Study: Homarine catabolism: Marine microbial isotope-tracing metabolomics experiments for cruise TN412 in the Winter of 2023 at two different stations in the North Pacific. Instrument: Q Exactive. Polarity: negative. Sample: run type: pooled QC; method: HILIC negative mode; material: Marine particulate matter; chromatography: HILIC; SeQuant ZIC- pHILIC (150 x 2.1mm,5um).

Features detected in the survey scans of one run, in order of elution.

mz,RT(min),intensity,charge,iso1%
79.029,18.93,3.9e4,-,-
135.030,18.93,3.6e4,-,-
138.019,18.95,4.4e4,-,-
108.038,18.95,3.8e4,-,-
222.929,18.98,5.1e4,-,-
61.004,18.99,4.5e4,-,-
76.990,19.02,3.4e5,-,-
90.009,19.02,1.6e5,-,-
212.235,19.02,5.4e4,-,-
158.046,19.04,3.8e4,-,-
78.958,19.05,1.7e5,-,-
260.874,19.05,5.0e4,-,-
249.876,19.05,4.5e4,-,-
196.922,19.05,3.7e4,-,-
61.001,19.07,2.8e5,-,-
138.931,19.07,1.6e5,-,-
260.861,19.08,8.2e4,-,-
318.851,19.08,4.0e4,-,-
76.987,19.10,4.4e4,-,-
61.017,19.12,2.4e5,-,-
214.081,19.13,1.2e5,-,-
300.854,19.13,6.6e4,-,-
146.024,19.13,3.7e4,-,-
226.916,19.16,4.7e4,-,-
135.030,19.19,5.6e4,-,-
165.077,19.19,4.2e4,-,-
61.027,19.21,6.2e4,-,-
174.066,19.22,4.9e4,-,-
78.918,19.22,4.3e4,-,-
90.009,19.26,1.5e5,-,-
61.027,19.27,6.2e4,-,-
104.024,19.32,5.6e4,-,-
174.940,19.33,5.3e4,-,-
61.017,19.35,3.1e5,-,-
238.949,19.35,5.9e4,-,-
214.081,19.38,1.1e5,-,-
203.093,19.38,4.5e4,-,-
212.236,19.41,5.1e4,-,-
174.066,19.43,7.4e4,-,-
131.082,19.43,5.3e4,-,-
61.001,19.44,2.8e5,-,-
177.077,19.44,1.2e5,-,-
228.089,19.44,6.1e4,-,-
156.056,19.44,5.7e4,-,-
110.024,19.44,5.2e4,-,-
200.094,19.44,5.2e4,-,-
72.992,19.44,4.1e4,-,-
132.019,19.44,3.9e4,-,-
119.035,19.44,3.8e4,-,-
119.024,19.46,1.0e5,-,-
90.009,19.47,3.0e5,-,-
173.104,19.47,1.4e5,-,-
188.057,19.47,6.1e4,-,-
79.029,19.47,5.3e4,-,-
183.067,19.47,4.5e4,-,-
154.061,19.47,3.8e4,-,-
118.040,19.49,2.7e5,-,-
157.051,19.49,2.0e5,-,-
89.013,19.49,1.2e5,-,-
184.062,19.49,6.2e4,-,-
162.030,19.49,4.7e4,-,-
94.963,19.49,4.2e4,-,-
143.035,19.49,3.9e4,-,-
95.060,19.49,3.8e4,-,-
176.057,19.50,4.1e4,-,-
112.984,19.50,3.9e4,-,-
151.062,19.50,3.8e4,-,-
61.001,19.52,3.9e5,-,-
201.078,19.52,6.5e4,-,-
105.045,19.54,3.5e5,-,-
76.987,19.54,1.4e5,-,-
164.046,19.54,8.9e4,-,-
210.059,19.54,8.3e4,-,-
117.019,19.54,8.1e4,-,-
135.067,19.54,4.9e4,-,-
200.057,19.54,4.4e4,-,-
174.974,19.54,4.4e4,-,-
142.040,19.54,4.2e4,-,-
207.953,19.55,4.0e4,-,-
138.030,19.57,7.7e4,-,-
61.027,19.57,7.6e4,-,-
138.019,19.57,5.6e4,-,-
115.029,19.57,5.2e4,-,-
176.046,19.57,4.3e4,-,-
178.061,19.58,5.1e4,-,-
95.060,19.58,4.2e4,-,-
230.967,19.58,3.7e4,-,-
145.051,19.60,4.0e5,-,-
82.029,19.60,4.0e5,-,-
134.035,19.60,3.7e5,1,8
136.051,19.60,3.7e5,-,-
148.051,19.60,3.6e5,-,-
122.035,19.60,3.6e5,-,-
130.040,19.60,2.9e5,-,-
110.035,19.60,2.8e5,-,-
95.024,19.60,2.7e5,-,-
121.051,19.60,2.7e5,-,-
131.035,19.60,2.5e5,-,-
107.024,19.60,2.4e5,-,-
108.019,19.60,2.0e5,-,-
150.066,19.60,2.0e5,-,-
65.997,19.60,2.0e5,-,-
159.067,19.60,2.0e5,-,-
97.040,19.60,1.9e5,-,-
121.040,19.60,1.9e5,-,-
111.055,19.60,1.8e5,-,-
69.008,19.60,1.5e5,-,-
138.066,19.60,1.4e5,-,-
152.046,19.60,1.1e5,-,-
94.029,19.60,1.0e5,-,-
144.056,19.60,1.0e5,-,-
133.040,19.60,1.0e5,-,-
202.073,19.60,9.9e4,-,-
173.046,19.60,9.1e4,-,-
108.056,19.60,8.1e4,-,-
134.071,19.60,7.9e4,-,-
198.078,19.60,7.8e4,-,-
98.035,19.60,7.1e4,-,-
119.060,19.60,7.0e4,-,-
185.083,19.60,6.5e4,-,-
94.003,19.60,5.9e4,-,-
151.050,19.60,5.4e4,-,-
210.078,19.60,5.4e4,-,-
112.039,19.60,5.1e4,-,-
205.073,19.60,4.9e4,-,-
193.073,19.60,4.5e4,-,-
283.630,19.60,4.3e4,-,-
162.078,19.60,4.1e4,-,-
149.035,19.60,4.0e4,-,-
164.082,19.60,3.7e4,-,-
163.062,19.61,3.2e5,-,-
66.008,19.61,3.1e5,-,-
93.008,19.61,2.3e5,-,-
124.051,19.61,2.1e5,-,-
125.035,19.61,1.4e5,-,-
99.019,19.61,1.4e5,-,-
111.019,19.61,1.3e5,-,-
137.035,19.61,1.2e5,-,-
172.062,19.61,1.1e5,-,-
187.062,19.61,1.1e5,-,-
191.057,19.61,6.7e4,-,-
158.046,19.61,5.9e4,-,-
104.024,19.61,5.7e4,-,-
147.030,19.61,5.3e4,-,-
80.916,19.61,5.2e4,-,-
176.082,19.61,4.5e4,-,-
126.030,19.61,4.5e4,-,-
179.057,19.61,4.5e4,-,-
225.089,19.61,4.0e4,-,-
61.043,19.61,3.9e4,-,-
173.082,19.63,8.4e4,-,-
191.093,19.63,4.3e4,-,-
71.013,19.63,4.2e4,-,-
155.035,19.63,3.7e4,-,-
132.019,19.64,4.9e4,-,-
165.077,19.64,4.5e4,-,-
196.062,19.64,4.0e4,-,-
61.006,19.68,5.0e4,-,-
158.924,19.78,4.1e4,-,-
245.914,19.82,4.8e4,-,-
214.081,19.83,1.1e5,-,-
211.912,19.83,5.9e4,-,-
212.235,19.83,5.2e4,-,-
178.915,19.83,4.1e4,-,-
124.050,19.88,1.8e5,-,-
61.036,19.88,8.7e4,-,-
117.019,19.88,6.0e4,-,-
85.040,19.88,4.4e4,-,-
105.045,19.96,3.0e5,-,-
119.060,19.96,5.5e4,-,-
100.003,19.96,4.0e4,-,-
126.030,19.96,3.7e4,-,-
122.035,19.97,3.3e5,-,-
61.003,19.99,6.0e4,-,-
230.967,19.99,3.7e4,-,-
174.974,20.00,6.0e4,-,-
203.928,20.03,4.0e4,-,-
61.027,20.06,6.6e4,-,-
131.035,20.09,2.8e5,-,-
146.054,20.09,4.1e4,-,-
78.918,20.11,3.7e4,-,-
237.124,20.11,3.7e4,-,-
71.013,20.16,4.4e4,-,-
107.037,20.16,4.3e4,-,-
148.112,20.19,3.8e4,-,-
84.019,20.20,1.2e5,-,-
102.055,20.22,4.4e4,-,-
205.073,20.25,5.1e4,-,-
214.933,20.25,4.7e4,-,-
158.035,20.25,4.3e4,-,-
157.011,20.25,4.1e4,-,-
283.637,20.25,4.1e4,-,-
137.035,20.27,1.2e5,-,-
210.059,20.27,9.9e4,-,-
116.927,20.28,3.8e5,-,-
283.630,20.28,3.9e4,-,-
96.019,20.28,3.7e4,-,-
97.003,20.30,4.7e4,-,-
115.014,20.30,3.9e4,-,-
94.003,20.33,7.3e4,-,-
104.024,20.33,7.0e4,-,-
127.050,20.33,6.6e4,-,-
71.013,20.33,3.9e4,-,-
76.990,20.34,3.7e5,-,-
256.947,20.34,8.6e4,-,-
112.039,20.34,5.8e4,-,-
176.057,20.34,4.3e4,-,-
214.082,20.36,1.5e5,-,-
191.975,20.36,1.0e5,-,-
61.036,20.36,7.2e4,-,-
156.056,20.36,7.1e4,-,-
117.020,20.36,5.7e4,-,-
176.082,20.36,4.4e4,-,-
212.235,20.36,4.0e4,-,-
129.091,20.39,9.9e4,-,-
158.072,20.39,4.7e4,-,-
173.977,20.39,4.3e4,-,-
167.057,20.39,4.1e4,-,-
149.035,20.39,4.0e4,-,-
146.054,20.39,4.0e4,-,-
162.078,20.39,3.7e4,-,-
131.035,20.41,3.9e5,-,-
90.009,20.41,3.1e5,-,-
150.066,20.41,2.5e5,-,-
93.008,20.41,2.2e5,-,-
69.008,20.41,1.4e5,-,-
146.071,20.41,1.3e5,-,-
172.062,20.41,1.1e5,-,-
164.046,20.41,1.0e5,-,-
150.030,20.41,9.7e4,-,-
190.073,20.41,8.8e4,-,-
198.078,20.41,8.5e4,-,-
178.061,20.41,6.8e4,-,-
155.035,20.41,6.6e4,-,-
151.050,20.41,6.0e4,-,-
210.078,20.41,5.8e4,-,-
204.089,20.41,5.4e4,-,-
183.067,20.41,5.4e4,-,-
112.998,20.41,5.2e4,-,-
73.016,20.41,5.1e4,-,-
123.030,20.41,4.2e4,-,-
172.051,20.41,4.0e4,-,-
230.105,20.41,3.8e4,-,-
107.024,20.42,3.3e5,-,-
76.987,20.42,1.8e5,-,-
177.078,20.42,1.4e5,-,-
146.035,20.42,1.2e5,-,-
135.055,20.42,1.0e5,-,-
160.062,20.42,6.6e4,-,-
151.062,20.42,6.4e4,-,-
188.057,20.42,6.3e4,-,-
184.062,20.42,5.7e4,-,-
159.030,20.42,5.4e4,-,-
107.037,20.42,5.0e4,-,-
142.040,20.42,4.8e4,-,-
135.019,20.42,4.8e4,-,-
222.930,20.42,4.7e4,-,-
95.060,20.42,4.3e4,-,-
225.089,20.42,4.3e4,-,-
147.055,20.42,4.0e4,-,-
200.094,20.44,5.2e4,-,-
94.963,20.44,5.2e4,-,-
61.027,20.45,6.4e4,-,-
87.019,20.45,5.6e4,-,-
205.073,20.45,5.6e4,-,-
96.976,20.45,4.2e4,-,-
111.936,20.45,3.8e4,-,-
61.008,20.45,3.7e4,-,-
81.045,20.47,3.5e5,-,-
95.024,20.47,3.2e5,-,-
108.019,20.47,2.6e5,-,-
65.997,20.47,2.6e5,-,-
123.055,20.47,2.5e5,-,-
175.062,20.47,2.4e5,-,-
107.043,20.47,2.3e5,-,-
98.024,20.47,2.3e5,-,-
121.040,20.47,2.0e5,-,-
125.035,20.47,2.0e5,-,-
149.046,20.47,1.7e5,-,-
67.029,20.47,1.6e5,-,-
119.024,20.47,1.4e5,-,-
133.040,20.47,1.3e5,-,-
113.035,20.47,1.1e5,-,-
120.019,20.47,1.1e5,-,-
202.073,20.47,1.0e5,-,-
166.061,20.47,9.5e4,-,-
134.071,20.47,9.2e4,-,-
140.046,20.47,8.6e4,-,-
139.050,20.47,8.6e4,-,-
138.030,20.47,7.5e4,-,-
191.057,20.47,7.2e4,-,-
135.067,20.47,6.1e4,-,-
203.093,20.47,5.9e4,-,-
78.918,20.47,5.9e4,-,-
200.057,20.47,5.7e4,-,-
164.082,20.47,5.5e4,-,-
147.030,20.47,5.3e4,-,-
125.071,20.47,4.5e4,-,-
141.030,20.47,3.9e4,-,-
133.051,20.48,2.7e5,-,-
119.060,20.48,8.0e4,-,-
90.009,20.50,3.1e5,-,-
149.054,20.50,4.1e4,-,-
66.008,20.51,3.6e5,-,-
144.056,20.51,1.2e5,-,-
173.082,20.51,9.5e4,-,-
76.003,20.51,8.9e4,-,-
179.057,20.51,7.3e4,-,-
132.019,20.51,6.8e4,-,-
165.077,20.51,6.2e4,-,-
228.089,20.51,5.6e4,-,-
149.962,20.51,5.6e4,-,-
154.061,20.51,5.5e4,-,-
84.027,20.51,5.3e4,-,-
158.035,20.51,5.2e4,-,-
174.078,20.51,5.1e4,-,-
169.051,20.51,4.5e4,-,-
84.044,20.51,4.3e4,-,-
119.035,20.51,4.0e4,-,-
61.003,20.53,7.7e4,-,-
61.004,20.53,7.4e4,-,-
249.970,20.53,4.6e4,-,-
93.045,20.53,3.8e4,-,-
88.003,20.53,3.7e4,-,-
126.030,20.55,4.4e4,-,-
225.089,20.55,4.3e4,-,-
121.059,20.59,4.7e4,-,-
211.912,20.61,4.1e4,-,-
61.005,20.65,4.2e4,-,-
161.082,20.69,5.7e4,-,-
143.035,20.69,4.2e4,-,-
130.040,20.70,3.7e5,-,-
118.040,20.70,3.4e5,-,-
171.067,20.70,2.4e5,-,-
162.066,20.70,1.9e5,-,-
187.062,20.70,1.5e5,-,-
89.013,20.70,1.4e5,-,-
216.089,20.70,1.1e5,-,-
158.046,20.70,8.1e4,-,-
119.060,20.70,7.8e4,-,-
117.045,20.70,7.8e4,-,-
196.062,20.70,7.2e4,-,-
199.062,20.70,6.2e4,-,-
272.924,20.70,6.1e4,-,-
191.093,20.70,6.1e4,-,-
200.094,20.70,5.8e4,-,-
117.019,20.70,5.8e4,-,-
115.029,20.70,5.7e4,-,-
176.046,20.70,5.5e4,-,-
203.093,20.70,5.2e4,-,-
200.057,20.70,4.7e4,-,-
204.089,20.70,4.6e4,-,-
148.062,20.70,4.1e4,-,-
119.035,20.70,3.8e4,-,-
61.027,20.72,5.7e4,-,-
185.083,20.72,5.3e4,-,-
61.010,20.73,4.1e4,-,-
208.949,20.75,6.0e4,-,-
138.019,20.75,4.8e4,-,-
73.016,20.75,4.1e4,-,-
146.024,20.76,3.8e4,-,-
61.027,20.78,6.7e4,-,-
151.050,20.81,6.3e4,-,-
84.027,20.81,5.1e4,-,-
215.009,20.81,5.1e4,-,-
137.046,20.84,5.4e4,-,-
134.960,20.84,4.0e4,-,-
238.949,20.86,5.8e4,-,-
191.057,20.86,5.4e4,-,-
198.078,20.89,7.5e4,-,-
169.051,20.89,4.8e4,-,-
135.038,20.89,4.3e4,-,-
194.905,20.89,3.7e4,-,-
111.019,20.90,1.4e5,-,-
96.056,20.90,1.1e5,-,-
98.035,20.90,1.0e5,-,-
72.992,20.90,5.7e4,-,-
174.974,20.90,4.5e4,-,-
94.040,20.90,4.3e4,-,-
176.082,20.90,3.6e4,-,-
61.036,20.92,8.2e4,-,-
212.017,20.92,4.4e4,-,-
261.913,20.92,4.0e4,-,-
258.944,20.93,4.4e4,-,-
61.027,20.95,7.4e4,-,-
61.001,20.97,2.2e5,-,-
112.998,20.97,4.5e4,-,-
214.080,20.98,1.4e5,-,-
78.918,21.00,3.9e4,-,-
210.059,21.03,9.7e4,-,-
61.017,21.06,2.2e5,-,-
141.030,21.06,3.8e4,-,-
112.039,21.07,5.0e4,-,-
184.062,21.07,4.3e4,-,-
102.055,21.09,4.2e4,-,-
171.138,21.09,4.0e4,-,-
157.011,21.09,3.8e4,-,-
111.936,21.12,4.6e4,-,-
249.970,21.12,3.7e4,-,-
149.962,21.14,5.4e4,-,-
